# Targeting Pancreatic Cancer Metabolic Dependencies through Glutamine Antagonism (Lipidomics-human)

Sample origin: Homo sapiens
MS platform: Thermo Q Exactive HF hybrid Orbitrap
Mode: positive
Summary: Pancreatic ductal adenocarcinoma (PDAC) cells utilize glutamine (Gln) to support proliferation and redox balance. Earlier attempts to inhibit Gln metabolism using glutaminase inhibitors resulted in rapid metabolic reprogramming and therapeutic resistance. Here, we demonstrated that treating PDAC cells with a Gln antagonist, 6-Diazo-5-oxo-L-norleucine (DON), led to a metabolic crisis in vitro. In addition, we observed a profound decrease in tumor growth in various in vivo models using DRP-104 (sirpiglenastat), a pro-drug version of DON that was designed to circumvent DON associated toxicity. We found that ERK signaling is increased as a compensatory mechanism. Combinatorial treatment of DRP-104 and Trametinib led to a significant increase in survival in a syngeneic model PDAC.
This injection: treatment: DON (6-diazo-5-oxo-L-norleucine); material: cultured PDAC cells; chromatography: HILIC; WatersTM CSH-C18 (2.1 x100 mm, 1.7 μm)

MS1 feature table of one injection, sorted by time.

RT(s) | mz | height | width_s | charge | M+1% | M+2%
158 | 334.310 | 8.2e4 | 16 | - | - | -
158 | 352.263 | 8.2e4 | 14 | - | - | -
158 | 281.247 | 8.0e4 | 14 | - | - | -
158 | 77.753 | 7.8e4 | 23 | - | - | -
158 | 760.213 | 7.2e4 | 25 | - | - | -
158 | 770.569 | 6.6e4 | 21 | - | - | -
160 | 294.279 | 2.3e5 | 18 | - | - | -
160 | 77.715 | 2.1e5 | 29 | - | - | -
160 | 295.227 | 2.0e5 | 18 | - | - | -
160 | 382.310 | 2.0e5 | 21 | - | - | -
160 | 362.160 | 1.1e5 | 18 | - | - | -
160 | 380.336 | 1.1e5 | 18 | - | - | -
160 | 121.475 | 1.1e5 | 18 | - | - | -
160 | 742.537 | 1.0e5 | 29 | - | - | -
160 | 297.242 | 9.3e4 | 12 | - | - | -
160 | 343.321 | 9.2e4 | 14 | - | - | -
160 | 376.321 | 9.1e4 | 17 | - | - | -
160 | 121.399 | 9.0e4 | 41 | - | - | -
160 | 485.690 | 9.0e4 | 31 | - | - | -
160 | 550.233 | 8.9e4 | 7 | - | - | -
160 | 338.229 | 8.9e4 | 20 | - | - | -
160 | 263.237 | 7.6e4 | 10 | - | - | -
160 | 336.311 | 6.8e4 | 9 | - | - | -
161 | 280.263 | 2.2e5 | 21 | - | - | -
161 | 77.760 | 1.9e5 | 17 | - | - | -
161 | 223.064 | 1.7e5 | 21 | - | - | -
161 | 149.056 | 1.7e5 | 9 | - | - | -
161 | 174.087 | 1.7e5 | 20 | - | - | -
161 | 342.300 | 1.5e5 | 18 | - | - | -
161 | 371.447 | 1.5e5 | 12 | - | - | -
161 | 277.179 | 1.5e5 | 14 | - | - | -
161 | 363.310 | 1.3e5 | 16 | - | - | -
161 | 349.227 | 1.3e5 | 18 | - | - | -
161 | 345.232 | 1.3e5 | 21 | - | - | -
161 | 675.542 | 1.2e5 | 35 | - | - | -
161 | 754.536 | 1.2e5 | 41 | - | - | -
161 | 341.316 | 1.1e5 | 23 | - | - | -
161 | 158.096 | 1.1e5 | 26 | - | - | -
161 | 814.686 | 1.1e5 | 48 | - | - | -
161 | 314.269 | 1.0e5 | 12 | - | - | -
161 | 327.008 | 9.3e4 | 21 | - | - | -
161 | 394.147 | 8.8e4 | 26 | - | - | -
161 | 254.248 | 8.5e4 | 14 | - | - | -
163 | 249.112 | 2.2e5 | 21 | - | - | -
163 | 95.086 | 1.2e5 | 28 | - | - | -
163 | 442.337 | 1.1e5 | 17 | - | - | -
163 | 236.113 | 1.0e5 | 7 | - | - | -
163 | 292.263 | 1.0e5 | 22 | - | - | -
163 | 364.284 | 8.9e4 | 14 | - | - | -
163 | 176.134 | 8.9e4 | 21 | - | - | -
163 | 246.098 | 8.5e4 | 14 | - | - | -
163 | 404.061 | 7.9e4 | 10 | - | - | -
163 | 217.159 | 7.6e4 | 24 | - | - | -
163 | 291.253 | 7.1e4 | 12 | - | - | -
163 | 283.263 | 7.1e4 | 8 | - | - | -
163 | 77.771 | 6.7e4 | 25 | - | - | -
165 | 304.263 | 2.1e5 | 27 | - | - | -
165 | 148.991 | 2.1e5 | 12 | - | - | -
165 | 232.170 | 1.9e5 | 16 | - | - | -
165 | 330.116 | 1.8e5 | 19 | - | - | -
165 | 485.358 | 1.6e5 | 21 | - | - | -
165 | 149.058 | 1.4e5 | 10 | - | - | -
165 | 209.117 | 1.3e5 | 12 | - | - | -
165 | 384.296 | 1.3e5 | 13 | - | - | -
165 | 314.247 | 1.3e5 | 19 | - | - | -
165 | 221.117 | 1.3e5 | 21 | - | - | -
165 | 355.368 | 1.1e5 | 21 | - | - | -
165 | 159.065 | 1.0e5 | 9 | - | - | -
165 | 195.065 | 9.8e4 | 9 | - | - | -
165 | 193.138 | 9.6e4 | 23 | - | - | -
165 | 103.055 | 8.4e4 | 17 | - | - | -
165 | 228.232 | 7.6e4 | 30 | - | - | -
165 | 520.508 | 7.1e4 | 30 | - | - | -
165 | 265.107 | 6.6e4 | 7 | - | - | -
166 | 77.727 | 2.3e5 | 25 | - | - | -
166 | 194.140 | 1.9e5 | 10 | - | - | -
166 | 278.248 | 1.9e5 | 18 | - | - | -
166 | 77.750 | 1.7e5 | 23 | - | - | -
166 | 121.509 | 1.6e5 | 19 | - | - | -
166 | 119.086 | 1.6e5 | 23 | - | - | -
166 | 178.112 | 1.5e5 | 19 | - | - | -
166 | 210.135 | 1.5e5 | 12 | - | - | -
166 | 77.716 | 1.4e5 | 24 | - | - | -
166 | 508.179 | 1.4e5 | 15 | - | - | -
166 | 244.227 | 1.2e5 | 13 | - | - | -
166 | 359.211 | 1.1e5 | 11 | - | - | -
166 | 302.232 | 1.1e5 | 14 | - | - | -
166 | 337.216 | 1.1e5 | 41 | - | - | -
166 | 402.345 | 1.0e5 | 25 | - | - | -
166 | 157.170 | 1.0e5 | 45 | - | - | -
166 | 367.269 | 9.0e4 | 9 | - | - | -
166 | 163.075 | 8.7e4 | 11 | - | - | -
166 | 300.066 | 8.4e4 | 15 | - | - | -
166 | 283.118 | 7.8e4 | 17 | - | - | -
166 | 524.298 | 7.7e4 | 21 | - | - | -
166 | 128.071 | 7.2e4 | 7 | - | - | -
166 | 293.211 | 7.0e4 | 8 | - | - | -
166 | 290.009 | 6.8e4 | 13 | - | - | -
166 | 235.169 | 6.5e4 | 14 | - | - | -
166 | 311.164 | 5.6e4 | 12 | - | - | -
168 | 256.169 | 2.1e5 | 14 | - | - | -
168 | 272.127 | 1.5e5 | 16 | - | - | -
168 | 387.319 | 1.5e5 | 16 | - | - | -
168 | 297.072 | 1.4e5 | 14 | - | - | -
168 | 121.466 | 1.4e5 | 12 | - | - | -
168 | 158.154 | 1.4e5 | 14 | - | - | -
168 | 300.385 | 1.2e5 | 14 | - | - | -
168 | 355.216 | 1.0e5 | 21 | - | - | -
168 | 102.092 | 1.0e5 | 16 | - | - | -
168 | 109.102 | 9.9e4 | 48 | - | - | -
168 | 218.067 | 9.5e4 | 11 | - | - | -
168 | 409.161 | 7.5e4 | 16 | - | - | -
168 | 121.101 | 7.1e4 | 16 | - | - | -
168 | 286.180 | 6.9e4 | 27 | - | - | -
168 | 436.399 | 6.9e4 | 14 | - | - | -
168 | 331.327 | 6.4e4 | 15 | - | - | -
168 | 162.091 | 6.3e4 | 11 | - | - | -
168 | 131.086 | 6.1e4 | 10 | - | - | -
168 | 450.268 | 6.1e4 | 11 | - | - | -
170 | 243.127 | 1.9e5 | 14 | - | - | -
170 | 77.727 | 1.5e5 | 22 | - | - | -
170 | 288.013 | 1.4e5 | 15 | - | - | -
170 | 525.374 | 8.5e4 | 19 | - | - | -
170 | 815.699 | 7.9e4 | 41 | - | - | -
170 | 413.323 | 7.6e4 | 14 | - | - | -
170 | 328.154 | 6.1e4 | 17 | - | - | -
170 | 192.138 | 5.8e4 | 11 | - | - | -
172 | 300.232 | 2.3e5 | 20 | - | - | -
172 | 207.159 | 2.0e5 | 12 | - | - | -
172 | 203.121 | 1.9e5 | 10 | - | - | -
172 | 228.196 | 1.8e5 | 36 | - | - | -
172 | 291.185 | 1.4e5 | 18 | - | - | -
172 | 434.339 | 1.2e5 | 20 | - | - | -
172 | 135.117 | 9.6e4 | 16 | - | - | -
172 | 520.339 | 8.9e4 | 17 | - | - | -
172 | 224.128 | 7.8e4 | 14 | - | - | -
172 | 163.112 | 6.4e4 | 12 | - | - | -
172 | 544.338 | 6.3e4 | 18 | - | - | -
172 | 214.180 | 6.1e4 | 21 | - | - | -
172 | 225.258 | 6.1e4 | 14 | - | - | -
173 | 327.337 | 1.5e5 | 21 | - | - | -
173 | 466.329 | 1.0e5 | 17 | - | - | -
173 | 272.132 | 8.6e4 | 10 | - | - | -
173 | 603.534 | 6.0e4 | 7 | - | - | -
173 | 251.128 | 5.4e4 | 6 | - | - | -
173 | 217.107 | 5.2e4 | 21 | - | - | -
174 | 164.083 | 2.1e5 | 12 | - | - | -
174 | 172.170 | 1.9e5 | 15 | - | - | -
174 | 267.185 | 1.3e5 | 20 | - | - | -
174 | 510.391 | 9.7e4 | 19 | - | - | -
176 | 524.371 | 2.1e5 | 25 | - | - | -
176 | 319.180 | 1.3e5 | 19 | - | - | -
176 | 454.292 | 1.2e5 | 21 | - | - | -
176 | 336.120 | 9.9e4 | 17 | - | - | -
176 | 204.105 | 9.5e4 | 9 | - | - | -
176 | 239.031 | 9.0e4 | 15 | - | - | -
176 | 186.185 | 7.1e4 | 14 | - | - | -
176 | 194.096 | 6.8e4 | 30 | - | - | -
176 | 400.342 | 6.3e4 | 16 | - | - | -
177 | 438.297 | 2.0e5 | 22 | - | - | -
177 | 480.344 | 1.8e5 | 23 | - | - | -
177 | 161.060 | 7.4e4 | 16 | - | - | -
177 | 216.196 | 6.8e4 | 15 | - | - | -
177 | 182.118 | 6.7e4 | 18 | - | - | -
177 | 163.133 | 6.4e4 | 23 | - | - | -
177 | 219.062 | 5.8e4 | 8 | - | - | -
177 | 706.593 | 5.7e4 | 20 | - | - | -
177 | 206.118 | 5.1e4 | 11 | - | - | -
178 | 196.145 | 2.0e5 | 12 | - | - | -
178 | 121.445 | 1.9e5 | 12 | - | - | -
178 | 270.112 | 1.3e5 | 15 | - | - | -
178 | 482.324 | 1.2e5 | 20 | - | - | -
178 | 452.276 | 1.2e5 | 16 | - | - | -
178 | 187.144 | 1.2e5 | 12 | - | - | -
178 | 121.510 | 9.7e4 | 19 | - | - | -
178 | 518.321 | 5.5e4 | 17 | - | - | -
178 | 357.956 | 5.4e4 | 8 | - | - | -
180 | 121.488 | 1.9e5 | 24 | - | - | -
180 | 358.979 | 1.4e5 | 35 | - | - | -
180 | 224.020 | 1.3e5 | 11 | - | - | -
180 | 121.467 | 1.0e5 | 9 | - | - | -
180 | 214.157 | 8.3e4 | 9 | - | - | -
180 | 227.175 | 6.2e4 | 21 | - | - | -
180 | 476.306 | 5.3e4 | 12 | - | - | -
180 | 83.086 | 5.2e4 | 11 | - | - | -
180 | 594.581 | 5.1e4 | 28 | - | - | -
180 | 788.543 | 4.5e4 | 27 | - | - | -
180 | 372.311 | 3.9e4 | 9 | - | - | -
181 | 86.007 | 9.3e4 | 14 | - | - | -
181 | 89.072 | 8.8e4 | 13 | - | - | -
181 | 155.154 | 7.4e4 | 24 | - | - | -
181 | 200.085 | 6.8e4 | 8 | - | - | -
181 | 220.133 | 6.7e4 | 12 | - | - | -
181 | 192.102 | 5.7e4 | 21 | - | - | -
181 | 279.134 | 5.4e4 | 9 | - | - | -
181 | 267.181 | 5.3e4 | 14 | - | - | -
181 | 790.558 | 4.9e4 | 58 | - | - | -
182 | 175.090 | 2.3e5 | 9 | - | - | -
182 | 73.066 | 1.5e5 | 14 | - | - | -
182 | 183.102 | 1.2e5 | 13 | - | - | -
182 | 257.107 | 9.0e4 | 11 | - | - | -
182 | 144.102 | 8.7e4 | 11 | - | - | -
182 | 115.087 | 8.6e4 | 16 | - | - | -
182 | 253.046 | 7.2e4 | 13 | - | - | -
182 | 218.081 | 6.8e4 | 11 | - | - | -
182 | 220.144 | 6.4e4 | 12 | - | - | -
182 | 158.075 | 5.4e4 | 11 | - | - | -
182 | 198.058 | 5.4e4 | 18 | - | - | -
182 | 198.185 | 5.3e4 | 16 | - | - | -
182 | 172.146 | 5.2e4 | 8 | - | - | -
182 | 186.149 | 4.8e4 | 18 | - | - | -
182 | 135.117 | 4.3e4 | 19 | - | - | -
182 | 123.117 | 3.8e4 | 19 | - | - | -
184 | 213.216 | 1.6e5 | 13 | - | - | -
184 | 240.081 | 1.5e5 | 8 | - | - | -
184 | 295.057 | 9.1e4 | 12 | - | - | -
184 | 149.117 | 8.9e4 | 11 | - | - | -
184 | 360.977 | 8.8e4 | 27 | - | - | -
184 | 203.085 | 8.5e4 | 9 | - | - | -
184 | 77.761 | 7.9e4 | 11 | - | - | -
184 | 237.015 | 7.7e4 | 17 | - | - | -
184 | 323.206 | 6.7e4 | 8 | - | - | -
184 | 432.280 | 6.6e4 | 14 | - | - | -
184 | 77.716 | 6.5e4 | 20 | - | - | -
184 | 151.032 | 4.8e4 | 20 | - | - | -
185 | 284.196 | 5.8e4 | 29 | - | - | -
185 | 325.121 | 4.3e4 | 6 | - | - | -
185 | 130.050 | 3.1e4 | 8 | - | - | -
186 | 146.118 | 9.6e4 | 10 | - | - | -
186 | 176.071 | 9.4e4 | 13 | - | - | -
186 | 364.190 | 8.3e4 | 26 | - | - | -
186 | 228.105 | 7.1e4 | 12 | - | - | -
186 | 121.423 | 5.8e4 | 15 | - | - | -
186 | 207.113 | 4.0e4 | 13 | - | - | -
186 | 205.122 | 3.7e4 | 8 | - | - | -
186 | 274.274 | 3.5e4 | 19 | - | - | -
188 | 193.144 | 1.8e5 | 9 | - | - | -
188 | 136.087 | 1.2e5 | 12 | - | - | -
188 | 182.081 | 1.0e5 | 10 | - | - | -
188 | 211.123 | 7.8e4 | 15 | - | - | -
188 | 157.097 | 7.1e4 | 16 | - | - | -
188 | 229.118 | 5.8e4 | 8 | - | - | -
188 | 121.466 | 5.2e4 | 8 | - | - | -
188 | 217.118 | 3.7e4 | 5 | - | - | -
189 | 174.149 | 1.9e5 | 20 | - | - | -
189 | 164.074 | 1.4e5 | 11 | - | - | -
189 | 388.254 | 1.4e5 | 13 | - | - | -
189 | 211.144 | 1.1e5 | 12 | - | - | -
189 | 256.706 | 9.7e4 | 20 | 2 | 35 | -
189 | 121.489 | 8.7e4 | 36 | - | - | -
189 | 190.090 | 8.5e4 | 10 | - | - | -
189 | 186.095 | 7.2e4 | 9 | - | - | -
189 | 154.098 | 7.1e4 | 9 | - | - | -
189 | 197.003 | 7.0e4 | 9 | - | - | -
189 | 748.616 | 6.7e4 | 15 | - | - | -
189 | 253.165 | 3.9e4 | 15 | - | - | -
189 | 186.092 | 3.6e4 | 9 | - | - | -
190 | 256.097 | 2.0e5 | 13 | - | - | -
190 | 359.987 | 1.9e5 | 35 | - | - | -
190 | 128.107 | 1.7e5 | 11 | - | - | -
190 | 229.086 | 1.3e5 | 13 | - | - | -
190 | 361.985 | 1.0e5 | 33 | - | - | -
190 | 248.128 | 9.7e4 | 8 | - | - | -
190 | 114.055 | 9.5e4 | 11 | - | - | -
190 | 117.091 | 8.0e4 | 16 | - | - | -
190 | 238.035 | 7.3e4 | 11 | - | - | -
190 | 371.255 | 6.3e4 | 9 | - | - | -
190 | 816.702 | 4.9e4 | 28 | - | - | -
190 | 169.134 | 4.0e4 | 10 | - | - | -
190 | 199.054 | 4.0e4 | 21 | - | - | -
190 | 107.086 | 3.6e4 | 16 | - | - | -
190 | 131.118 | 3.5e4 | 8 | - | - | -
190 | 763.530 | 3.1e4 | 39 | - | - | -
191 | 187.108 | 2.1e5 | 8 | - | - | -
191 | 327.201 | 2.0e5 | 9 | - | - | -
191 | 184.108 | 1.9e5 | 8 | - | - | -
191 | 77.728 | 6.9e4 | 19 | - | - | -
191 | 197.129 | 5.9e4 | 20 | - | - | -
191 | 72.045 | 5.6e4 | 24 | - | - | -
191 | 366.139 | 4.9e4 | 25 | - | - | -
193 | 172.133 | 2.0e5 | 12 | - | - | -
193 | 354.409 | 1.6e5 | 58 | 1 | 26 | -
193 | 212.165 | 1.4e5 | 8 | - | - | -
193 | 230.175 | 6.3e4 | 19 | - | - | -
193 | 111.117 | 5.5e4 | 8 | - | - | -
193 | 657.234 | 4.5e4 | 19 | - | - | -
193 | 313.175 | 4.2e4 | 28 | - | - | -
193 | 271.177 | 4.1e4 | 9 | - | - | -
193 | 203.139 | 2.9e4 | 8 | - | - | -
193 | 605.550 | 2.9e4 | 11 | - | - | -
193 | 126.092 | 2.6e4 | 45 | - | - | -
194 | 262.165 | 1.8e5 | 8 | - | - | -
194 | 208.076 | 1.4e5 | 16 | - | - | -
194 | 180.102 | 1.3e5 | 20 | - | - | -
194 | 202.086 | 1.1e5 | 11 | - | - | -
194 | 219.113 | 9.4e4 | 12 | - | - | -
194 | 212.139 | 8.6e4 | 8 | - | - | -
194 | 208.097 | 7.8e4 | 11 | - | - | -
194 | 151.123 | 7.2e4 | 11 | - | - | -
194 | 160.039 | 7.2e4 | 8 | - | - | -
194 | 219.076 | 6.4e4 | 9 | - | - | -
194 | 121.490 | 6.2e4 | 14 | - | - | -
194 | 77.761 | 4.8e4 | 30 | - | - | -
194 | 216.196 | 4.7e4 | 12 | - | - | -
194 | 202.050 | 4.6e4 | 9 | - | - | -
194 | 274.092 | 4.5e4 | 19 | - | - | -
194 | 128.071 | 4.5e4 | 12 | - | - | -
194 | 218.102 | 4.3e4 | 8 | - | - | -
194 | 186.076 | 4.0e4 | 39 | - | - | -
194 | 234.178 | 3.9e4 | 10 | - | - | -
194 | 199.144 | 3.5e4 | 8 | - | - | -
194 | 362.728 | 3.3e4 | 9 | - | - | -
194 | 183.113 | 2.7e4 | 12 | - | - | -
194 | 205.170 | 2.4e4 | 18 | - | - | -
196 | 265.165 | 1.2e5 | 9 | - | - | -
196 | 230.150 | 1.0e5 | 6 | - | - | -
196 | 177.112 | 9.0e4 | 12 | - | - | -
196 | 161.129 | 8.0e4 | 7 | - | - | -
196 | 162.092 | 7.3e4 | 9 | - | - | -
196 | 276.123 | 7.2e4 | 7 | - | - | -
196 | 136.076 | 6.5e4 | 17 | - | - | -
196 | 204.069 | 5.6e4 | 10 | - | - | -
196 | 193.134 | 5.6e4 | 31 | - | - | -
196 | 165.091 | 4.6e4 | 19 | - | - | -
196 | 168.066 | 4.5e4 | 10 | - | - | -
196 | 383.734 | 4.3e4 | 15 | - | - | -
196 | 161.074 | 4.1e4 | 17 | - | - | -
196 | 209.139 | 3.8e4 | 16 | - | - | -
196 | 185.117 | 3.4e4 | 10 | - | - | -
196 | 167.118 | 2.8e4 | 11 | - | - | -
196 | 179.070 | 2.7e4 | 6 | - | - | -
196 | 97.065 | 2.5e4 | 16 | - | - | -
197 | 196.097 | 1.9e5 | 8 | - | - | -
197 | 387.719 | 1.6e5 | 8 | 2 | 28 | -
197 | 166.086 | 1.3e5 | 11 | - | - | -
197 | 180.081 | 1.3e5 | 6 | - | - | -
197 | 198.149 | 1.2e5 | 6 | - | - | -
197 | 229.155 | 1.2e5 | 11 | - | - | -
197 | 166.098 | 1.2e5 | 35 | - | - | -
197 | 402.212 | 1.1e5 | 7 | - | - | -
197 | 133.086 | 1.1e5 | 10 | - | - | -
197 | 89.060 | 1.0e5 | 20 | - | - | -
197 | 204.123 | 9.9e4 | 7 | - | - | -
197 | 275.142 | 9.6e4 | 6 | - | - | -
197 | 158.118 | 7.8e4 | 11 | - | - | -
197 | 167.107 | 6.9e4 | 20 | - | - | -
197 | 238.107 | 6.3e4 | 5 | - | - | -
197 | 282.137 | 6.2e4 | 7 | - | - | -
197 | 220.097 | 6.0e4 | 5 | - | - | -
197 | 173.129 | 5.9e4 | 8 | - | - | -
197 | 326.980 | 5.5e4 | 12 | - | - | -
197 | 216.159 | 5.2e4 | 7 | - | - | -
197 | 184.061 | 4.8e4 | 6 | - | - | -
197 | 261.131 | 4.8e4 | 8 | - | - | -
197 | 174.113 | 4.5e4 | 14 | - | - | -
197 | 212.020 | 4.3e4 | 12 | - | - | -
197 | 272.160 | 4.2e4 | 7 | - | - | -
197 | 143.082 | 4.2e4 | 10 | - | - | -
197 | 184.133 | 4.1e4 | 21 | - | - | -
197 | 155.107 | 3.9e4 | 15 | - | - | -
197 | 328.975 | 3.7e4 | 7 | - | - | -
197 | 202.155 | 3.6e4 | 9 | - | - | -
197 | 201.112 | 3.4e4 | 7 | - | - | -
197 | 213.123 | 3.1e4 | 23 | - | - | -
197 | 153.091 | 2.8e4 | 16 | - | - | -
197 | 290.009 | 2.7e4 | 9 | - | - | -
197 | 257.149 | 2.6e4 | 27 | - | - | -
197 | 138.091 | 2.5e4 | 16 | - | - | -
198 | 204.087 | 1.1e5 | 27 | - | - | -
198 | 212.039 | 8.5e4 | 17 | - | - | -
198 | 212.150 | 7.5e4 | 25 | - | - | -
198 | 137.060 | 4.1e4 | 11 | - | - | -
198 | 77.717 | 3.9e4 | 14 | - | - | -
198 | 121.468 | 3.8e4 | 14 | - | - | -
198 | 285.133 | 3.7e4 | 13 | - | - | -
198 | 485.877 | 3.6e4 | 21 | - | - | -
198 | 345.182 | 3.0e4 | 7 | - | - | -
198 | 126.055 | 2.8e4 | 45 | - | - | -
198 | 218.157 | 2.8e4 | 12 | - | - | -
198 | 261.121 | 2.5e4 | 7 | - | - | -
200 | 186.113 | 4.8e4 | 25 | - | - | -
200 | 307.115 | 4.1e4 | 16 | - | - | -
200 | 165.076 | 3.6e4 | 15 | - | - | -
200 | 216.134 | 2.6e4 | 18 | - | - | -
201 | 215.979 | 7.2e4 | 13 | - | - | -
201 | 150.055 | 6.6e4 | 12 | - | - | -
201 | 780.551 | 3.1e4 | 41 | 1 | 68 | -
201 | 98.061 | 2.9e4 | 49 | - | - | -
201 | 228.123 | 2.6e4 | 13 | - | - | -
203 | 212.151 | 7.8e4 | 22 | - | - | -
203 | 174.092 | 5.3e4 | 14 | - | - | -
203 | 755.538 | 2.5e4 | 35 | - | - | -
203 | 577.518 | 2.5e4 | 27 | - | - | -
204 | 212.040 | 8.1e4 | 41 | - | - | -
204 | 222.004 | 4.3e4 | 13 | - | - | -
204 | 142.123 | 3.1e4 | 12 | - | - | -
204 | 214.155 | 2.8e4 | 12 | - | - | -
204 | 186.059 | 2.5e4 | 28 | - | - | -
205 | 369.351 | 1.8e5 | 26 | 1 | 28 | -
205 | 253.979 | 1.1e5 | 47 | - | - | -
